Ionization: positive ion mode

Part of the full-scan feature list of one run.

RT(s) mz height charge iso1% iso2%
916 658.614 3.3e1 - - -
916 470.465 3.0e1 - - -
917 560.507 5.8e1 - - -
917 223.986 4.8e1 - - -
917 558.493 4.3e1 - - -
917 619.592 2.8e1 - - -
917 663.650 2.5e1 - - -
917 651.657 2.4e1 - - -
917 471.319 5.4e1 - - -
917 468.452 3.8e1 - - -
917 551.527 3.6e1 - - -
917 553.550 3.1e1 - - -
917 245.876 2.5e1 - - -
918 628.571 4.1e1 - - -
918 674.662 3.7e1 - - -
918 101.008 3.7e1 - - -
918 699.634 1.2e1 - - -
918 512.509 6.6e1 - - -
918 610.610 5.0e1 - - -
918 642.579 3.4e1 - - -
918 484.482 3.4e1 - - -
918 690.669 3.3e1 - - -
918 137.960 1.5e1 - - -
918 102.505 1.4e1 - - -
919 634.613 5.5e1 - - -
919 614.544 4.0e1 - - -
919 586.533 3.8e1 - - -
919 165.987 3.7e1 - - -
919 704.698 2.2e1 - - -
919 103.956 2.1e1 - - -
919 629.583 2.1e1 - - -
919 472.311 1.3e1 - - -
919 156.986 1.2e1 - - -
919 575.520 2.9e1 - - -
919 642.589 2.9e1 1 67 -
919 697.656 1.5e1 - - -
920 568.568 6.3e1 - - -
920 559.120 4.5e1 - - -
920 593.274 4.3e1 - - -
920 509.487 3.4e1 - - -
920 581.580 3.3e1 - - -
920 684.634 2.9e1 - - -
920 502.435 1.3e1 - - -
920 594.587 7.1e1 - - -
920 676.650 4.4e1 - - -
920 138.979 3.3e1 - - -
920 569.582 2.8e1 - - -
920 603.561 2.1e1 - - -
920 454.422 1.8e1 - - -
920 451.763 1.0e1 - - -
921 144.982 6.9e1 - - -
921 646.614 5.5e1 - - -
921 506.462 4.5e1 - - -
921 690.675 4.2e1 - - -
921 558.503 3.4e1 - - -
921 146.979 3.0e1 - - -
921 182.960 5.9e1 - - -
921 624.625 5.3e1 - - -
921 660.633 4.4e1 - - -
921 541.547 3.0e1 - - -
921 478.434 2.6e1 - - -
921 422.352 2.3e1 - - -
921 770.744 1.0e1 - - -
922 590.552 6.8e1 - - -
922 648.639 5.4e1 - - -
922 553.541 3.2e1 - - -
922 718.693 2.4e1 - - -
922 495.462 2.0e1 - - -
922 102.087 1.0e1 - - -
922 638.647 4.4e1 - - -
922 591.570 4.2e1 - - -
922 572.508 3.5e1 - - -
922 143.065 3.2e1 - - -
922 668.620 1.9e1 - - -
923 554.545 6.4e1 - - -
923 650.642 5.0e1 - - -
923 507.269 3.3e1 - - -
923 223.988 2.8e1 - - -
923 712.677 2.2e1 - - -
923 698.664 1.9e1 - - -
923 673.639 1.9e1 - - -
923 742.696 1.6e1 - - -
923 483.472 1.4e1 - - -
923 574.532 6.2e1 1 49 -
923 243.879 5.3e1 - - -
923 553.533 4.7e1 - - -
923 565.543 4.6e1 - - -
923 115.966 4.5e1 - - -
923 537.513 4.5e1 - - -
923 563.526 3.4e1 - - -
923 617.566 2.5e1 - - -
923 501.512 9.1e0 - - -
924 590.562 6.9e1 - - -
924 609.624 3.6e1 - - -
924 509.478 3.3e1 - - -
924 704.716 2.5e1 - - -
924 468.438 2.4e1 - - -
924 513.513 2.4e1 - - -
924 101.966 1.4e1 - - -
924 113.515 1.1e1 - - -
924 546.502 5.9e1 - - -
924 526.528 5.4e1 - - -
924 186.980 5.2e1 - - -
924 633.607 3.1e1 - - -
924 678.691 3.0e1 - - -
924 583.582 3.0e1 - - -
924 146.980 2.9e1 - - -
924 629.575 2.6e1 - - -
924 507.455 2.6e1 - - -
924 245.880 2.5e1 - - -
924 516.452 1.8e1 - - -
924 505.262 9.3e0 - - -
925 636.628 5.8e1 - - -
925 671.632 2.1e1 - - -
925 551.541 3.8e1 - - -
925 593.585 3.5e1 - - -
925 598.526 2.7e1 - - -
925 158.961 2.7e1 - - -
925 670.615 2.7e1 - - -
925 705.683 1.2e1 - - -
926 602.557 5.4e1 - - -
926 702.669 3.1e1 - - -
926 325.270 3.0e1 - - -
926 706.713 2.9e1 - - -
926 692.703 2.6e1 - - -
926 675.663 2.5e1 - - -
926 453.781 2.1e1 - - -
926 519.461 1.8e1 - - -
926 616.570 5.4e1 - - -
926 758.726 1.8e1 - - -
926 284.907 1.8e1 - - -
926 313.907 1.0e1 - - -
927 590.553 7.0e1 - - -
927 546.495 5.7e1 - - -
927 496.485 4.8e1 - - -
927 482.463 4.1e1 - - -
927 369.288 3.2e1 - - -
927 165.993 2.7e1 - - -
927 559.504 2.6e1 - - -
927 718.714 2.0e1 - - -
927 508.474 5.9e1 - - -
927 610.618 5.7e1 - - -
927 145.954 5.2e1 - - -
927 600.534 4.3e1 - - -
927 609.609 4.2e1 - - -
927 541.553 3.2e1 - - -
927 603.552 3.2e1 - - -
927 612.531 2.4e1 - - -
927 454.433 1.9e1 - - -
927 495.460 1.8e1 - - -
927 338.340 1.2e1 - - -
928 512.518 5.6e1 - - -
928 383.276 4.8e1 - - -
928 506.466 4.7e1 - - -
928 628.575 4.5e1 - - -
928 484.481 4.3e1 - - -
928 664.664 4.1e1 - - -
928 547.490 2.8e1 - - -
928 573.516 2.2e1 - - -
928 505.451 1.5e1 - - -
928 476.420 1.2e1 - - -
928 588.545 6.4e1 - - -
928 586.534 4.4e1 - - -
928 579.560 4.1e1 - - -
928 678.683 3.9e1 - - -
928 507.252 2.4e1 - - -
928 158.968 2.3e1 - - -
928 659.612 2.0e1 - - -
928 156.989 1.3e1 - - -
928 737.652 9.1e0 - - -
929 608.598 7.1e1 - - -
929 631.586 3.2e1 - - -
929 499.502 2.6e1 - - -
929 714.677 2.4e1 - - -
929 653.670 2.0e1 - - -
929 539.528 4.6e1 - - -
929 595.604 4.4e1 - - -
929 535.499 4.1e1 - - -
929 482.459 3.4e1 - - -
929 615.563 2.9e1 - - -
930 600.546 4.0e1 - - -
930 556.565 3.3e1 - - -
930 684.646 2.4e1 - - -
930 695.623 1.4e1 - - -
931 541.541 4.3e1 - - -
931 518.466 3.9e1 - - -
931 595.589 3.6e1 - - -
931 674.655 3.5e1 - - -
931 656.605 3.4e1 - - -
931 647.630 3.4e1 - - -
931 470.467 2.5e1 - - -
931 618.584 6.9e1 - - -
931 520.479 6.7e1 1 37 -
931 526.524 6.6e1 - - -
931 648.636 6.6e1 - - -
931 610.606 6.5e1 - - -
931 182.964 5.0e1 - - -
931 651.645 3.2e1 - - -
932 498.498 5.0e1 - - -
932 142.988 3.5e1 - - -
932 265.964 1.3e1 - - -
932 442.429 1.2e1 - - -
932 575.539 3.5e1 - - -
932 480.459 3.3e1 - - -
932 143.067 3.1e1 - - -
932 673.625 2.9e1 - - -
932 689.675 2.4e1 - - -
932 472.478 1.7e1 - - -
932 746.713 1.7e1 - - -
933 579.568 5.6e1 - - -
933 674.641 5.1e1 - - -
933 572.502 4.3e1 - - -
933 528.533 3.3e1 - - -
933 457.320 2.7e1 - - -
933 629.596 2.4e1 - - -
933 491.439 1.0e1 - - -
933 560.503 6.1e1 - - -
933 617.577 3.1e1 - - -
933 665.679 2.9e1 - - -
933 700.660 2.6e1 - - -
933 140.957 1.6e1 - - -
934 588.547 6.5e1 1 58 -
934 529.544 1.3e1 - - -
934 575.403 1.1e1 - - -
934 724.623 1.0e1 - - -
934 141.980 6.9e1 - - -
934 603.560 4.2e1 - - -
934 497.474 2.6e1 - - -
934 493.464 1.7e1 - - -
934 927.239 1.2e1 - - -
935 492.449 3.8e1 - - -
935 535.488 3.5e1 - - -
935 598.529 2.9e1 - - -
935 657.587 2.4e1 - - -
935 645.603 2.4e1 - - -
935 102.082 1.2e1 - - -
935 745.723 1.0e1 - - -
935 674.648 5.7e1 - - -
935 547.491 2.8e1 - - -
935 696.630 1.9e1 - - -
935 421.323 1.4e1 - - -
935 454.433 1.4e1 - - -
935 458.468 1.3e1 - - -
935 738.700 9.7e0 - - -
936 630.582 5.2e1 - - -
936 482.460 5.1e1 - - -
936 494.468 5.1e1 - - -
936 511.499 3.6e1 - - -
936 732.731 2.4e1 - - -
936 751.512 1.2e1 - - -
936 170.094 1.1e1 - - -
936 504.450 3.5e1 - - -
936 736.731 1.3e1 - - -
937 591.557 4.4e1 - - -
937 656.599 4.3e1 - - -
937 690.682 4.3e1 - - -
937 698.657 2.8e1 - - -
937 533.474 2.6e1 - - -
937 500.512 2.6e1 - - -
937 643.578 2.3e1 - - -
937 654.578 2.1e1 - - -
937 646.613 6.7e1 1 62 -
937 662.650 5.4e1 1 57 -
937 631.587 3.4e1 - - -
937 615.546 2.9e1 - - -
937 707.720 1.7e1 - - -
937 456.440 1.6e1 - - -
937 760.718 1.5e1 - - -
937 683.631 1.4e1 - - -
937 101.962 1.3e1 - - -
937 471.465 1.3e1 - - -
938 496.479 6.0e1 - - -
938 581.567 4.3e1 - - -
938 509.474 2.4e1 - - -
938 571.590 1.7e1 - - -
938 110.018 1.7e1 - - -
938 144.979 6.5e1 - - -
938 532.477 4.9e1 - - -
938 226.948 3.6e1 - - -
938 740.674 2.4e1 - - -
938 481.475 1.4e1 - - -
939 676.662 5.5e1 - - -
939 609.609 4.7e1 - - -
939 712.650 2.3e1 - - -
939 596.596 6.9e1 - - -
939 574.522 6.6e1 - - -
939 630.592 6.1e1 - - -
939 591.565 5.6e1 - - -
939 539.527 5.5e1 - - -
939 546.488 5.5e1 - - -
939 553.546 5.3e1 - - -
939 623.612 5.0e1 - - -
939 570.490 2.8e1 - - -
939 673.647 2.6e1 - - -
939 497.486 2.3e1 - - -
939 687.657 2.0e1 - - -
939 748.737 2.0e1 - - -
939 599.501 1.5e1 - - -
939 453.778 1.4e1 - - -
939 124.962 1.1e1 - - -
939 735.762 1.0e1 - - -
940 551.523 5.4e1 - - -
940 567.563 4.9e1 - - -
940 558.496 4.4e1 - - -
940 625.623 3.6e1 - - -
940 223.985 3.2e1 - - -
940 470.468 2.9e1 - - -
940 528.542 2.9e1 - - -
940 563.528 4.3e1 - - -
940 561.505 2.7e1 - - -
940 505.452 1.4e1 - - -
941 650.642 7.1e1 - - -
941 565.544 6.4e1 - - -
941 601.541 3.6e1 - - -
941 641.582 3.0e1 - - -
941 547.498 2.9e1 - - -
941 413.269 2.6e1 - - -
941 478.431 2.0e1 - - -
941 627.633 1.4e1 - - -
941 652.656 5.1e1 - - -
941 674.638 4.5e1 - - -
942 510.490 6.7e1 - - -
942 549.508 4.7e1 - - -
942 607.584 4.6e1 - - -
942 635.613 4.2e1 - - -
942 182.959 4.2e1 - - -
942 665.666 2.9e1 - - -
942 138.973 1.9e1 - - -
942 114.013 1.3e1 - - -
942 512.514 6.1e1 - - -
942 563.536 5.8e1 - - -
942 660.641 5.3e1 - - -
942 532.477 4.4e1 - - -
942 186.976 3.1e1 - - -
942 730.684 2.7e1 - - -
942 490.444 1.8e1 - - -
943 638.652 5.9e1 - - -
943 581.579 5.6e1 - - -
943 482.466 4.4e1 - - -
943 101.007 1.9e1 - - -
943 469.457 1.3e1 - - -
943 664.652 5.8e1 - - -
943 628.574 4.9e1 - - -
943 633.601 4.2e1 - - -
943 688.655 4.2e1 - - -
943 623.625 4.0e1 - - -
943 584.580 3.9e1 - - -
943 700.656 3.5e1 - - -
943 598.512 3.3e1 - - -
943 671.608 2.7e1 - - -
943 142.990 2.6e1 - - -
943 495.462 2.2e1 - - -
944 146.978 3.7e1 - - -
944 679.683 3.2e1 - - -
944 529.551 1.6e1 - - -
944 117.960 1.4e1 - - -
944 170.095 1.3e1 - - -
944 391.278 1.0e1 - - -
944 107.968 1.0e1 - - -
944 647.620 3.8e1 - - -
944 686.631 3.4e1 - - -
944 669.590 2.6e1 - - -
944 100.010 2.3e1 - - -
944 362.924 1.7e1 - - -
945 672.632 5.7e1 - - -
945 662.660 5.5e1 - - -
945 506.464 4.9e1 - - -
945 226.949 4.8e1 - - -
945 551.519 4.7e1 - - -
945 570.594 3.8e1 - - -
945 519.454 2.0e1 - - -
945 553.544 5.7e1 - - -
945 595.591 4.9e1 - - -
945 688.667 4.9e1 - - -
945 569.571 3.9e1 - - -
946 567.555 5.5e1 - - -
946 642.590 4.8e1 - - -
946 690.672 4.1e1 - - -
946 718.711 3.2e1 - - -
946 103.956 2.4e1 - - -
946 726.675 2.4e1 - - -
946 243.877 2.3e1 - - -
946 559.483 2.3e1 - - -
946 143.065 2.2e1 - - -
946 478.423 1.7e1 - - -
946 442.437 1.5e1 - - -
946 683.643 1.3e1 - - -
946 768.749 1.2e1 - - -
946 660.634 6.4e1 - - -
946 663.649 4.5e1 - - -
946 589.552 4.1e1 - - -
946 659.607 3.5e1 - - -
946 527.525 2.8e1 - - -
946 547.496 2.7e1 - - -
946 759.705 1.2e1 - - -
947 658.615 5.4e1 - - -
947 617.578 5.3e1 - - -
947 146.976 3.7e1 - - -
947 556.560 3.5e1 - - -
947 511.494 3.4e1 - - -
